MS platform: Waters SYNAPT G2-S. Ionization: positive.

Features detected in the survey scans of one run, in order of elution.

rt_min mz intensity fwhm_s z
14.93 364.274 4.8e2 3 -
14.93 278.712 5.1e2 1 -
14.93 178.057 4.7e2 3 -
14.94 343.273 4.1e2 2 -
14.95 470.325 4.3e2 2 -
14.95 132.017 4.2e2 2 -
14.95 610.159 4.7e2 3 -
14.96 350.103 4.1e2 1 -
14.96 499.036 4.2e2 5 -
14.96 686.166 3.7e2 1 -
14.97 239.015 4.7e2 7 -
14.98 298.169 8.4e2 9 -
14.98 136.011 6.4e2 3 -
14.98 163.038 4.5e2 7 -
15.00 376.950 4.4e2 12 -
15.00 347.166 3.8e2 4 -
15.03 337.080 4.8e2 6 -
15.07 161.048 6.8e2 8 -
15.07 107.015 5.2e2 4 -
15.07 150.024 3.8e2 5 -
15.08 101.004 4.3e2 12 -
15.08 233.077 4.2e2 6 -
15.08 427.289 5.5e2 9 -
15.09 131.050 6.0e2 1 -
15.09 442.159 5.0e2 7 -
15.11 132.015 5.0e2 7 -
15.11 178.057 4.5e2 2 -
15.11 444.041 4.4e2 6 -
15.12 295.121 4.7e2 1 -
15.13 338.163 4.6e2 1 -
15.13 407.313 4.9e2 14 -
15.13 341.209 7.4e2 12 -
15.13 343.771 4.8e2 3 -
15.14 428.836 4.1e2 3 -
15.14 300.231 4.8e2 4 -
15.15 281.142 4.5e2 4 -
15.15 364.791 4.2e2 2 2
15.15 321.737 3.9e2 3 -
15.15 179.051 3.8e2 11 -
15.17 255.027 5.8e2 6 -
15.17 62.990 4.0e2 8 -
15.17 236.056 7.3e2 22 -
15.17 470.328 5.4e2 4 -
15.17 611.157 4.6e2 2 -
15.17 501.035 3.8e2 7 -
15.18 364.275 4.4e2 5 -
15.19 610.155 6.1e2 12 -
15.26 257.190 3.9e2 5 -
15.27 251.025 8.4e2 7 -
15.27 376.950 4.9e2 3 -
15.27 79.055 4.7e2 5 -
15.27 364.791 4.1e2 3 -
15.28 300.232 4.3e2 5 -
15.29 156.959 4.2e2 9 -
15.30 194.972 5.9e2 4 -
15.30 131.050 5.1e2 2 -
15.30 192.070 4.5e2 1 -
15.30 299.715 4.1e2 3 -
15.30 219.008 6.1e2 3 -
15.30 343.271 5.8e2 4 -
15.30 758.182 3.8e2 8 -
15.31 448.033 4.6e2 5 -
15.31 137.007 3.9e2 9 -
15.32 385.793 5.9e2 13 -
15.32 361.352 4.6e2 3 -
15.32 384.253 4.3e2 3 -
15.32 106.978 3.7e2 8 -
15.33 610.156 5.2e2 7 -
15.34 132.016 4.6e2 3 -
15.35 336.993 6.5e2 1 -
15.35 321.751 5.7e2 5 -
15.35 470.329 5.7e2 3 -
15.35 322.938 3.8e2 2 -
15.35 136.012 6.2e2 3 -
15.35 354.158 5.6e2 2 -
15.36 497.039 5.7e2 4 -
15.36 321.235 4.3e2 11 -
15.36 499.040 5.4e2 2 -
15.38 192.071 4.7e2 3 -
15.38 118.000 4.3e2 5 -
15.39 178.055 6.8e2 14 -
15.40 300.229 5.2e2 12 -
15.40 255.131 5.3e2 1 -
15.40 79.055 3.8e2 4 -
15.41 684.170 6.7e2 13 -
15.41 79.054 5.1e2 9 -
15.41 297.141 5.4e2 7 -
15.41 295.121 4.3e2 8 -
15.42 360.085 3.8e2 5 -
15.44 176.069 5.0e2 7 -
15.44 300.233 4.9e2 4 -
15.44 279.129 4.8e2 5 -
15.44 391.039 3.8e2 5 -
15.48 132.014 6.0e2 7 -
15.48 513.369 4.9e2 7 -
15.48 236.058 4.8e2 9 -
15.49 336.991 8.7e2 9 -
15.49 321.235 5.8e2 1 -
15.49 758.192 3.9e2 3 -
15.49 367.223 6.6e2 7 -
